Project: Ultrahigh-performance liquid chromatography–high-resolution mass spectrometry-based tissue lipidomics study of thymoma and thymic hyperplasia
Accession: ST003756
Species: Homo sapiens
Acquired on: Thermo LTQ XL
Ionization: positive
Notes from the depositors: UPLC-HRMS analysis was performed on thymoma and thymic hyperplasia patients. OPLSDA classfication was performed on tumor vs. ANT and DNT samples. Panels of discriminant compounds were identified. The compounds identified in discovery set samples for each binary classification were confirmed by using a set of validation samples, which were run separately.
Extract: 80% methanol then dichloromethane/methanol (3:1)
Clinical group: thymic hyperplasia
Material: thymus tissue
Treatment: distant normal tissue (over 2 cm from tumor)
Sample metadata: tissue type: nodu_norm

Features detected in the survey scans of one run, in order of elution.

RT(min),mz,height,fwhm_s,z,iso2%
16.02,972.800,7.5e3,12,-,-
16.02,413.265,6.0e3,70,-,-
16.02,805.710,5.3e3,18,-,-
16.02,682.488,2.7e3,9,-,-
16.04,429.420,1.3e4,43,1,-
16.04,895.812,6.8e3,12,-,-
16.04,830.722,6.6e3,17,1,-
16.04,1129.314,4.6e3,9,-,-
16.04,384.312,4.0e3,40,-,-
16.04,384.390,3.5e3,6,-,-
16.04,1046.799,2.8e3,9,-,-
16.04,136.062,2.7e3,7,-,-
16.05,100.112,7.5e3,9,-,-
16.05,894.811,7.2e3,24,-,-
16.05,273.494,4.5e3,29,-,-
16.05,885.674,3.5e3,13,-,-
16.05,949.861,3.2e3,9,-,-
16.05,680.691,2.9e3,15,-,-
16.07,882.753,1.1e4,12,1,-
16.07,804.706,8.1e3,24,-,-
16.07,771.647,7.2e3,9,1,-
16.07,787.621,6.1e3,9,-,-
16.07,745.630,4.6e3,4,-,-
16.07,355.369,3.4e3,21,-,-
16.09,740.676,3.9e4,13,1,-
16.09,856.738,1.3e4,11,1,-
16.09,429.421,8.2e3,7,-,-
16.09,429.373,7.0e3,22,-,-
16.09,796.727,5.0e3,6,-,-
16.10,941.698,7.1e3,9,1,-
16.10,161.107,2.8e3,16,-,-
16.12,823.677,2.5e4,7,1,20
16.12,797.662,2.1e4,6,1,15
16.12,839.652,1.7e4,8,1,-
16.12,813.636,1.1e4,6,1,-
16.12,925.722,7.6e3,14,1,-
16.12,950.805,6.6e3,9,-,-
16.12,384.313,5.3e3,29,-,-
16.12,384.385,4.7e3,17,-,-
16.12,860.769,3.9e3,5,-,-
16.12,300.202,3.5e3,14,-,-
16.14,338.328,1.2e4,9,-,-
16.14,384.372,7.9e3,31,-,-
16.14,948.858,4.9e3,15,-,-
16.14,795.710,2.9e3,4,-,-
16.14,480.415,2.7e3,11,-,-
16.15,865.668,2.9e4,10,1,-
16.15,898.810,1.1e4,7,-,-
16.15,894.811,8.1e3,16,-,-
16.15,844.712,8.0e3,9,-,-
16.15,175.164,6.6e3,16,-,-
16.15,272.938,5.0e3,97,-,-
16.15,200.157,4.7e3,13,-,-
16.15,429.381,4.3e3,8,-,-
16.15,792.686,3.8e3,7,-,-
16.17,901.807,5.7e3,9,-,-
16.19,870.834,6.8e3,10,-,-
16.19,102.130,6.4e3,14,-,-
16.19,103.113,2.8e3,20,-,-
16.20,1068.347,1.6e4,10,1,95
16.20,896.686,1.2e4,8,-,-
16.20,896.865,1.1e4,10,-,-
16.20,384.376,6.7e3,46,-,-
16.20,897.720,6.6e3,12,-,-
16.20,879.743,5.4e3,9,-,-
16.20,138.091,5.1e3,8,-,-
16.20,445.400,3.2e3,12,-,-
16.22,102.869,3.3e4,10,-,-
16.22,897.815,2.6e4,9,1,44
16.22,384.335,2.0e4,14,1,-
16.22,384.360,2.0e4,45,-,-
16.22,870.719,1.9e4,11,1,30
16.22,200.160,1.3e4,20,-,-
16.22,224.196,8.5e3,10,2,-
16.22,844.776,7.6e3,10,-,-
16.22,938.788,6.0e3,13,-,-
16.22,1067.839,5.6e3,10,1,-
16.22,724.717,4.9e3,10,-,-
16.22,158.118,3.8e3,20,-,-
16.22,151.096,3.4e3,23,-,-
16.22,283.548,3.3e3,18,-,-
16.22,186.149,3.3e3,8,-,-
16.22,330.264,2.7e3,19,-,-
16.23,198.295,1.8e4,27,-,-
16.23,871.734,1.4e4,9,1,-
16.23,938.814,1.1e4,14,1,-
16.23,429.442,8.8e3,11,-,-
16.23,280.264,8.2e3,39,-,-
16.23,800.632,7.0e3,20,-,-
16.23,217.692,6.3e3,10,-,-
16.23,224.447,5.5e3,9,-,-
16.23,941.815,5.3e3,5,-,-
16.23,241.562,3.9e3,17,-,-
16.23,198.215,3.8e3,15,-,-
16.23,793.175,3.7e3,24,-,-
16.23,614.571,3.4e3,20,-,-
16.25,974.816,1.1e4,9,1,-
16.25,940.795,8.0e3,14,-,-
16.25,338.328,6.6e3,9,-,-
16.25,764.575,6.6e3,10,-,-
16.25,966.237,6.4e3,18,-,-
16.25,953.836,6.0e3,11,1,-
16.25,432.238,5.4e3,15,-,-
16.25,178.037,5.4e3,17,-,-
16.25,618.394,4.9e3,13,-,-
16.25,980.863,4.5e3,11,1,-
16.25,229.199,4.4e3,44,-,-
16.25,426.321,4.3e3,11,-,-
16.25,315.509,4.1e3,13,-,-
16.25,217.943,4.0e3,8,-,-
16.25,302.306,3.6e3,10,-,-
16.25,212.149,3.3e3,7,-,-
16.26,486.470,6.0e3,57,-,-
16.26,331.340,5.4e3,13,-,-
16.26,180.102,5.0e3,56,-,-
16.26,966.811,3.9e3,11,-,-
16.26,384.384,3.8e3,15,-,-
16.26,286.238,3.5e3,8,-,-
16.26,389.397,3.0e3,9,-,-
16.26,694.613,2.7e3,8,-,-
16.28,172.133,6.4e3,7,-,-
16.28,915.785,4.8e3,11,-,-
16.28,139.123,3.3e3,10,-,-
16.28,1041.823,3.1e3,14,-,-
16.28,130.122,3.0e3,13,-,-
16.30,780.707,4.1e4,17,1,-
16.30,754.691,1.4e4,17,1,-
16.30,102.130,8.8e3,9,-,-
16.30,871.809,7.8e3,8,-,-
16.30,898.836,6.1e3,9,-,-
16.30,126.055,5.3e3,15,-,-
16.30,880.747,4.5e3,10,-,-
16.30,471.451,4.4e3,10,-,-
16.30,168.123,4.3e3,46,-,-
16.30,682.486,3.5e3,10,-,-
16.31,833.743,2.0e4,18,-,-
16.31,804.779,8.5e3,8,1,-
16.31,924.834,5.6e3,8,-,-
16.31,384.319,5.0e3,11,-,-
16.31,924.763,4.8e3,8,-,-
16.31,572.441,4.7e3,14,-,-
16.31,180.081,4.1e3,13,-,-
16.31,384.380,4.0e3,9,-,-
16.31,823.687,3.6e3,9,-,-
16.31,337.330,3.4e3,5,-,-
16.33,897.815,1.1e4,10,-,-
16.33,172.153,5.3e3,17,-,-
16.33,428.390,4.0e3,10,-,-
16.33,701.630,3.5e3,10,-,-
16.33,283.019,3.5e3,8,-,-
16.33,171.067,2.9e3,8,-,-
16.34,385.342,7.5e3,16,-,-
16.34,393.290,4.9e3,46,-,-
16.34,119.089,4.7e3,9,-,-
16.34,782.709,4.4e3,9,-,-
16.34,444.424,4.3e3,15,-,-
16.34,905.697,3.7e3,6,-,-
16.34,209.154,3.5e3,4,-,-
16.36,899.768,1.2e4,6,-,-
16.36,384.329,8.5e3,10,-,-
16.36,911.790,7.7e3,6,-,-
16.36,879.682,5.0e3,5,-,-
16.36,941.798,4.3e3,12,-,-
16.36,224.957,3.8e3,10,-,-
16.36,328.285,3.5e3,8,-,-
16.36,736.542,3.3e3,15,-,-
16.38,912.800,2.1e4,8,1,16
16.38,976.831,1.6e4,7,1,-
16.38,943.713,1.5e4,5,1,-
16.38,141.113,5.8e3,17,-,-
16.38,888.790,5.7e3,8,-,-
16.38,863.708,4.7e3,8,-,-
16.38,190.106,4.4e3,17,-,-
16.38,889.724,4.2e3,7,-,-
16.38,230.124,3.1e3,9,-,-
16.39,102.534,3.3e4,6,-,-
16.39,927.739,1.8e4,6,1,-
16.39,102.645,1.5e4,5,-,-
16.39,385.362,5.5e3,14,-,-
16.39,138.091,3.9e3,7,-,-
16.39,166.086,3.7e3,11,-,-
16.39,139.050,3.5e3,19,-,-
16.39,953.755,3.2e3,6,-,-
16.39,413.265,3.1e3,6,-,-
16.39,182.165,2.9e3,5,-,-
16.41,384.337,2.5e4,11,-,-
16.41,799.678,1.2e4,5,1,-
16.41,815.652,6.8e3,7,-,-
16.41,256.264,4.7e3,27,-,-
16.41,429.381,4.2e3,10,-,-
16.41,102.131,3.0e3,7,-,-
16.41,790.674,2.6e3,8,-,-
16.42,823.758,3.4e4,7,1,-
16.42,825.694,2.5e4,7,1,14
16.42,1142.366,9.0e3,6,-,-
16.44,867.686,3.5e4,9,1,-
16.44,841.668,1.5e4,9,-,-
16.44,315.515,3.5e3,10,-,-
16.46,877.794,8.7e3,12,-,-
16.46,151.035,4.5e3,11,-,-
